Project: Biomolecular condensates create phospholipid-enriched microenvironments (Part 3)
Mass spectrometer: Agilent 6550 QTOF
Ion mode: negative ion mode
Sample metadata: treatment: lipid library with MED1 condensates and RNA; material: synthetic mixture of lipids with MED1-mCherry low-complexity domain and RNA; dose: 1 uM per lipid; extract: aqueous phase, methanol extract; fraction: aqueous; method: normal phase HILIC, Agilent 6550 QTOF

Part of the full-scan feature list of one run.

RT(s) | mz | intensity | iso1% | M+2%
554 | 483.135 | 2.6e4 | 36 | -
554 | 331.026 | 2.4e4 | - | -
554 | 208.935 | 1.7e4 | - | -
554 | 287.088 | 1.5e4 | - | -
554 | 237.113 | 1.3e4 | - | -
554 | 294.982 | 9.8e3 | - | -
554 | 224.021 | 9.1e3 | - | -
554 | 320.996 | 8.5e3 | - | -
554 | 467.140 | 8.4e3 | - | -
554 | 227.092 | 7.8e3 | - | -
554 | 181.026 | 7.1e3 | - | -
555 | 387.023 | 2.6e4 | - | -
555 | 247.940 | 1.8e4 | - | -
556 | 307.191 | 2.1e4 | - | -
556 | 215.014 | 1.7e4 | - | -
556 | 229.073 | 1.5e4 | - | -
561 | 655.104 | 3.1e4 | - | -
571 | 523.152 | 2.6e4 | - | -
571 | 161.021 | 2.4e4 | - | -
573 | 575.145 | 2.7e4 | - | -
574 | 619.171 | 3.4e4 | - | -
574 | 256.236 | 2.2e4 | - | -
574 | 199.171 | 2.2e4 | - | -
574 | 98.956 | 2.2e4 | - | -
576 | 344.039 | 3.1e4 | - | -
576 | 171.139 | 2.2e4 | - | -
576 | 157.123 | 2.2e4 | - | -
576 | 379.252 | 2.2e4 | - | -
576 | 639.090 | 2.1e4 | - | -
576 | 176.935 | 3.1e4 | - | -
576 | 175.937 | 2.6e4 | - | -
576 | 138.986 | 2.2e4 | - | -
576 | 190.035 | 2.1e4 | - | -
578 | 247.094 | 3.5e4 | - | -
578 | 241.217 | 2.4e4 | - | -
578 | 333.037 | 2.3e4 | - | -
578 | 154.948 | 2.2e4 | - | -
578 | 123.043 | 2.1e4 | - | -
578 | 351.220 | 2.0e4 | - | -
578 | 127.076 | 1.8e4 | - | -
578 | 387.022 | 1.6e4 | - | -
578 | 293.891 | 1.6e4 | - | -
578 | 160.025 | 1.6e4 | - | -
578 | 284.268 | 2.5e4 | - | -
578 | 186.974 | 2.5e4 | - | -
578 | 373.010 | 2.2e4 | - | -
578 | 94.981 | 2.0e4 | - | -
578 | 341.004 | 1.9e4 | - | -
578 | 294.091 | 1.8e4 | - | -
578 | 132.031 | 1.8e4 | - | -
578 | 253.004 | 1.7e4 | - | -
578 | 168.991 | 1.6e4 | - | -
578 | 145.540 | 1.6e4 | - | -
579 | 170.082 | 2.9e4 | - | -
579 | 207.139 | 2.6e4 | - | -
579 | 211.134 | 1.9e4 | - | -
579 | 405.158 | 1.7e4 | - | -
579 | 336.046 | 1.4e4 | - | -
580 | 234.158 | 2.8e4 | - | -
580 | 185.057 | 2.1e4 | - | -
580 | 316.042 | 1.9e4 | - | -
580 | 342.020 | 1.5e4 | - | -
583 | 144.547 | 2.8e4 | - | -
588 | 350.065 | 3.5e4 | - | -
588 | 312.081 | 2.7e4 | - | -
592 | 636.103 | 2.1e4 | - | -
592 | 361.001 | 1.5e4 | - | -
592 | 190.015 | 1.4e4 | - | -
593 | 74.025 | 2.2e4 | - | -
593 | 127.076 | 1.8e4 | - | -
593 | 118.993 | 1.6e4 | - | -
594 | 347.002 | 2.1e4 | - | -
594 | 220.989 | 1.5e4 | - | -
594 | 244.989 | 1.4e4 | - | -
595 | 358.021 | 2.8e4 | - | -
595 | 650.109 | 1.7e4 | - | -
595 | 432.027 | 1.4e4 | - | -
596 | 288.998 | 3.0e4 | - | -
596 | 241.217 | 2.4e4 | - | -
596 | 157.123 | 2.4e4 | - | -
596 | 384.077 | 2.0e4 | - | -
596 | 407.022 | 1.8e4 | - | -
596 | 211.134 | 1.7e4 | - | -
596 | 168.991 | 1.6e4 | - | -
596 | 359.027 | 1.6e4 | - | -
596 | 274.076 | 1.4e4 | - | -
596 | 143.081 | 1.4e4 | - | -
596 | 172.070 | 1.3e4 | - | -
597 | 365.061 | 2.5e4 | - | -
597 | 404.066 | 2.4e4 | - | -
597 | 186.975 | 2.4e4 | - | -
597 | 253.002 | 1.9e4 | - | -
597 | 116.036 | 1.5e4 | - | -
597 | 132.031 | 1.5e4 | - | -
597 | 254.918 | 1.5e4 | - | -
597 | 612.208 | 1.5e4 | - | -
597 | 173.958 | 1.3e4 | - | -
598 | 170.082 | 2.8e4 | - | -
598 | 465.036 | 2.7e4 | - | -
598 | 154.948 | 2.0e4 | - | -
598 | 405.158 | 1.9e4 | - | -
598 | 387.024 | 1.5e4 | - | -
598 | 242.988 | 1.5e4 | - | -
598 | 708.085 | 1.3e4 | - | -
598 | 360.033 | 1.2e4 | - | -
599 | 174.041 | 2.9e4 | - | -
599 | 327.081 | 2.2e4 | - | -
599 | 316.043 | 2.1e4 | - | -
599 | 341.004 | 2.1e4 | - | -
599 | 171.139 | 2.0e4 | - | -
599 | 336.048 | 1.9e4 | - | -
599 | 160.025 | 1.5e4 | - | -
599 | 320.118 | 1.4e4 | - | -
599 | 234.996 | 1.3e4 | - | -
600 | 373.010 | 2.4e4 | - | -
600 | 94.994 | 2.1e4 | - | -
600 | 351.220 | 2.0e4 | - | -
600 | 143.108 | 1.6e4 | - | -
600 | 311.172 | 1.4e4 | - | -
600 | 191.014 | 1.3e4 | - | -
601 | 252.915 | 3.0e4 | - | -
601 | 131.035 | 2.9e4 | - | -
601 | 251.129 | 2.7e4 | - | -
601 | 190.035 | 2.1e4 | - | -
601 | 293.891 | 1.8e4 | - | -
602 | 199.171 | 2.0e4 | - | -
608 | 145.540 | 3.6e4 | - | -
622 | 261.073 | 3.4e4 | - | -
623 | 307.101 | 3.7e4 | - | -
623 | 262.069 | 3.5e4 | - | -
623 | 392.010 | 3.3e4 | - | -
623 | 335.046 | 3.1e4 | - | -
624 | 333.038 | 3.3e4 | - | -
631 | 1319.142 | 3.3e4 | - | -
660 | 322.877 | 3.7e4 | - | -
661 | 242.904 | 3.5e4 | - | -
661 | 318.885 | 3.3e4 | - | -
662 | 96.976 | 3.0e4 | - | -
662 | 264.907 | 2.4e4 | - | -
662 | 382.843 | 1.8e4 | - | -
662 | 300.875 | 1.7e4 | - | -
663 | 260.914 | 2.0e4 | - | -
664 | 185.057 | 2.2e4 | - | -
664 | 244.954 | 2.0e4 | - | -
665 | 141.067 | 3.5e4 | - | -
665 | 156.998 | 2.4e4 | - | -
665 | 564.794 | 2.0e4 | - | -
666 | 424.854 | 2.4e4 | - | -
668 | 174.953 | 3.7e4 | - | -
669 | 181.941 | 1.9e4 | - | -
669 | 484.822 | 1.7e4 | - | -
670 | 283.918 | 2.4e4 | - | -
670 | 480.829 | 2.0e4 | - | -
671 | 482.825 | 2.8e4 | - | -
671 | 185.082 | 1.9e4 | - | -
673 | 285.914 | 2.4e4 | - | -
673 | 224.948 | 2.0e4 | - | -
674 | 175.072 | 2.6e4 | - | -
674 | 239.129 | 1.9e4 | - | -
675 | 344.882 | 2.7e4 | - | -
678 | 282.919 | 3.2e4 | - | -
679 | 342.886 | 3.5e4 | - | -
681 | 323.186 | 2.0e4 | - | -
684 | 417.064 | 2.2e4 | - | -
685 | 561.032 | 2.1e4 | - | -
688 | 141.017 | 2.2e4 | - | -
698 | 142.980 | 3.2e4 | - | -
699 | 203.946 | 3.3e4 | - | -
705 | 200.950 | 3.2e4 | - | -
711 | 115.921 | 3.7e4 | - | -
714 | 343.996 | 2.5e4 | - | -
715 | 392.011 | 2.4e4 | - | -
716 | 352.052 | 2.3e4 | - | -
736 | 96.976 | 2.4e4 | - | -
756 | 323.186 | 2.4e4 | - | -
774 | 352.052 | 2.8e4 | - | -
801 | 207.139 | 2.7e4 | - | -
802 | 261.073 | 2.7e4 | - | -
814 | 207.139 | 2.4e4 | - | -
815 | 313.065 | 2.3e4 | - | -
828 | 96.961 | 2.4e4 | - | -
829 | 193.087 | 3.1e4 | - | -
840 | 242.986 | 3.2e4 | - | -
840 | 185.082 | 2.6e4 | - | -
840 | 117.019 | 3.5e4 | - | -
880 | 316.044 | 2.4e4 | - | -
883 | 207.139 | 2.5e4 | - | -
899 | 340.001 | 3.4e4 | - | -
903 | 491.044 | 3.5e4 | - | -
903 | 207.139 | 2.4e4 | - | -
919 | 242.986 | 2.6e4 | - | -
927 | 289.467 | 2.8e4 | - | -
934 | 487.050 | 2.4e4 | - | -
939 | 117.019 | 2.5e4 | - | -
946 | 193.087 | 2.6e4 | - | -
949 | 487.050 | 2.5e4 | - | -
958 | 380.906 | 3.5e4 | - | -
959 | 316.045 | 2.9e4 | - | -
966 | 288.950 | 3.5e4 | - | -
976 | 242.986 | 2.3e4 | - | -
987 | 258.921 | 3.5e4 | - | -
990 | 350.914 | 3.6e4 | - | -
1006 | 123.044 | 2.5e4 | - | -
1008 | 261.073 | 2.8e4 | - | -
1016 | 215.068 | 2.1e4 | - | -
1018 | 127.076 | 2.7e4 | - | -
1018 | 419.174 | 1.0e4 | - | -
1019 | 340.001 | 2.9e4 | - | -
1020 | 405.159 | 2.6e4 | - | -
1020 | 453.998 | 2.2e4 | - | -
1020 | 170.083 | 1.7e4 | - | -
1020 | 234.004 | 7.0e3 | - | -
1021 | 468.014 | 1.0e4 | - | -
1021 | 161.020 | 9.0e3 | - | -
1021 | 326.030 | 8.0e3 | - | -
1021 | 418.032 | 7.1e3 | - | -
1021 | 284.268 | 6.9e3 | - | -
1022 | 116.928 | 2.0e4 | - | -
1022 | 325.169 | 1.3e4 | - | -
1022 | 257.139 | 1.0e4 | - | -
1022 | 272.088 | 9.1e3 | - | -
1022 | 277.145 | 8.3e3 | - | -
1022 | 265.180 | 7.1e3 | - | -
1022 | 389.164 | 5.9e3 | - | -
1022 | 351.220 | 5.6e3 | - | -
1022 | 209.154 | 4.9e3 | - | -
1023 | 324.190 | 1.2e4 | - | -
1023 | 737.047 | 1.0e4 | - | -
1023 | 295.156 | 9.6e3 | - | -
1023 | 406.161 | 6.3e3 | - | -
1023 | 283.118 | 5.4e3 | - | -
1023 | 260.918 | 5.3e3 | - | -
1023 | 75.009 | 5.2e3 | - | -
1023 | 133.014 | 5.1e3 | - | -
1023 | 214.968 | 5.1e3 | - | -
1023 | 230.989 | 4.8e3 | - | -
1023 | 213.113 | 4.1e3 | - | -
1023 | 352.216 | 3.4e3 | - | -
1023 | 117.928 | 3.3e3 | - | -
1024 | 210.932 | 2.3e4 | - | -
1024 | 227.092 | 1.1e4 | - | -
1024 | 155.948 | 9.3e3 | - | -
1024 | 130.994 | 7.7e3 | - | -
1024 | 132.924 | 7.4e3 | - | -
1024 | 129.019 | 6.9e3 | - | -
1024 | 143.072 | 6.6e3 | - | -
1024 | 278.184 | 6.5e3 | - | -
1024 | 295.183 | 6.0e3 | - | -
1024 | 235.005 | 5.3e3 | - | -
1024 | 139.997 | 5.1e3 | - | -
1024 | 693.081 | 4.3e3 | - | -
1024 | 261.010 | 4.2e3 | - | -
1024 | 194.939 | 3.7e3 | - | -
1024 | 281.249 | 3.5e3 | - | -
1024 | 403.178 | 3.1e3 | - | -
1025 | 73.029 | 1.4e4 | - | -
1025 | 157.123 | 8.8e3 | - | -
1025 | 197.081 | 6.6e3 | - | -
1025 | 281.070 | 5.7e3 | - | -
1025 | 327.181 | 5.6e3 | - | -
1025 | 236.105 | 5.1e3 | - | -
1025 | 195.906 | 4.6e3 | - | -
1025 | 211.097 | 4.6e3 | - | -
1025 | 281.175 | 3.8e3 | - | -
1025 | 547.034 | 3.7e3 | - | -
1025 | 281.137 | 3.6e3 | - | -
1026 | 237.113 | 1.8e4 | - | -
1026 | 292.946 | 1.4e4 | - | -
1026 | 481.155 | 1.0e4 | - | -
1026 | 231.175 | 8.2e3 | - | -
1026 | 34.968 | 6.5e3 | - | -
1026 | 120.976 | 6.4e3 | - | -
1026 | 209.935 | 6.3e3 | - | -
1026 | 211.099 | 5.4e3 | - | -
1026 | 132.031 | 4.4e3 | - | -
1026 | 414.885 | 3.4e3 | - | -
1027 | 188.972 | 3.8e4 | - | -
1027 | 168.964 | 3.5e4 | - | -
1027 | 292.892 | 3.3e4 | - | -
1027 | 467.140 | 3.0e4 | 29 | 16
1027 | 276.969 | 2.5e4 | 13 | -
1027 | 497.151 | 2.3e4 | 33 | 20
1027 | 115.921 | 2.0e4 | - | -
1027 | 561.112 | 1.1e4 | 38 | -
1027 | 286.951 | 1.1e4 | - | -
1027 | 156.946 | 8.1e3 | - | -
1027 | 339.182 | 7.7e3 | - | -
1027 | 293.891 | 7.1e3 | - | -
1027 | 358.996 | 5.0e3 | - | -
1027 | 224.948 | 4.9e3 | - | -
1027 | 209.082 | 3.7e3 | - | -
1028 | 103.004 | 3.6e4 | - | -
1028 | 283.264 | 3.3e4 | - | -
1028 | 310.902 | 2.5e4 | 27 | -
1028 | 286.912 | 1.8e4 | - | -
1028 | 234.922 | 1.4e4 | - | -
1028 | 156.029 | 9.8e3 | - | -
1028 | 247.170 | 8.5e3 | - | -
1028 | 297.170 | 6.2e3 | - | -
1028 | 360.044 | 4.8e3 | - | -
1028 | 234.979 | 4.6e3 | - | -
1028 | 269.099 | 4.5e3 | - | -
1028 | 255.961 | 4.2e3 | - | -
1028 | 115.004 | 4.1e3 | - | -
1028 | 430.835 | 4.0e3 | - | -
1028 | 340.927 | 3.9e3 | - | -
1028 | 272.885 | 3.9e3 | - | -
1028 | 396.870 | 3.9e3 | - | -
1028 | 338.899 | 3.8e3 | - | -
1028 | 276.169 | 3.3e3 | - | -
1029 | 359.045 | 1.8e4 | - | -
1029 | 153.056 | 1.4e4 | - | -
1029 | 288.909 | 9.6e3 | - | -
1029 | 159.066 | 7.5e3 | - | -
1029 | 227.040 | 6.7e3 | - | -
1029 | 115.077 | 5.5e3 | - | -
1029 | 297.279 | 5.4e3 | - | -
1029 | 233.980 | 5.3e3 | - | -
1029 | 306.962 | 5.0e3 | - | -
1029 | 105.017 | 4.5e3 | - | -
1029 | 189.973 | 3.8e3 | - | -
1029 | 543.101 | 3.0e3 | - | -
1030 | 235.953 | 2.0e4 | - | -
1030 | 226.991 | 1.0e4 | - | -
1030 | 118.993 | 8.6e3 | - | -
1030 | 247.941 | 7.7e3 | - | -
1030 | 249.973 | 5.9e3 | - | -
1030 | 545.116 | 5.6e3 | - | -
1030 | 294.981 | 5.5e3 | - | -
1030 | 302.930 | 3.9e3 | - | -
1030 | 235.162 | 3.7e3 | - | -
1030 | 199.010 | 3.7e3 | - | -
1030 | 457.228 | 3.5e3 | - | -
1031 | 187.974 | 3.4e4 | - | -
1031 | 233.924 | 1.9e4 | - | -
1031 | 370.868 | 1.4e4 | 25 | -
1031 | 129.056 | 1.2e4 | - | -
1031 | 368.963 | 8.3e3 | - | -
1031 | 100.933 | 7.9e3 | - | -
1031 | 294.890 | 6.6e3 | - | -
1031 | 194.090 | 6.1e3 | - | -
1031 | 182.964 | 5.9e3 | - | -
1031 | 437.022 | 5.8e3 | - | -
1031 | 315.929 | 5.3e3 | - | -
1031 | 364.890 | 4.5e3 | - | -
1031 | 225.082 | 4.0e3 | - | -
1032 | 313.931 | 2.2e4 | - | -
1032 | 144.993 | 1.5e4 | - | -
1032 | 42.999 | 1.3e4 | - | -
1032 | 197.155 | 8.3e3 | - | -
1032 | 312.900 | 6.0e3 | - | -
1032 | 254.148 | 3.3e3 | - | -
1033 | 168.989 | 1.3e4 | - | -
1033 | 354.946 | 1.1e4 | - | -
1033 | 202.988 | 8.8e3 | - | -
1033 | 308.191 | 5.4e3 | - | -
1033 | 373.062 | 4.8e3 | - | -
1033 | 303.011 | 4.2e3 | - | -
1033 | 337.051 | 3.9e3 | - | -
1033 | 185.117 | 3.6e3 | - | -
1034 | 68.995 | 1.9e4 | - | -
1034 | 256.236 | 7.2e3 | - | -
1035 | 251.094 | 2.2e4 | 20 | -
1035 | 192.993 | 4.0e3 | - | -
1036 | 130.945 | 1.3e4 | - | -
1036 | 255.161 | 8.6e3 | - | -
1036 | 72.993 | 7.2e3 | - | -
1036 | 391.908 | 6.5e3 | - | -
1036 | 169.964 | 3.8e3 | - | -
1037 | 162.983 | 1.2e4 | - | -
1037 | 137.992 | 9.9e3 | - | -
1037 | 415.109 | 6.4e3 | - | -
1038 | 90.986 | 1.5e4 | - | -
1038 | 276.990 | 7.6e3 | - | -
1038 | 327.946 | 5.2e3 | - | -
1039 | 167.020 | 9.6e3 | - | -
1039 | 175.955 | 5.0e3 | - | -
1040 | 109.997 | 1.2e4 | - | -
1040 | 152.007 | 8.2e3 | - | -
1040 | 213.186 | 7.0e3 | - | -
1041 | 263.165 | 4.8e3 | - | -
1041 | 131.071 | 4.1e3 | - | -
1042 | 143.108 | 8.3e3 | - | -
1042 | 142.996 | 6.5e3 | - | -
1042 | 129.092 | 5.2e3 | - | -
1043 | 96.977 | 2.7e4 | - | -
1043 | 980.016 | 9.4e3 | - | -
1043 | 183.033 | 6.4e3 | - | -
1044 | 543.967 | 1.4e4 | - | -
1045 | 110.993 | 1.5e4 | - | -
1045 | 425.999 | 6.7e3 | - | -
1045 | 308.998 | 5.0e3 | - | -
1046 | 461.964 | 2.5e4 | 21 | -
1046 | 201.990 | 1.0e4 | - | -
1047 | 199.170 | 1.2e4 | - | -
1047 | 625.970 | 7.0e3 | - | -
1047 | 250.149 | 5.3e3 | - | -
1049 | 120.961 | 7.0e3 | - | -
1050 | 95.980 | 1.3e4 | - | -
1050 | 199.098 | 9.0e3 | - | -
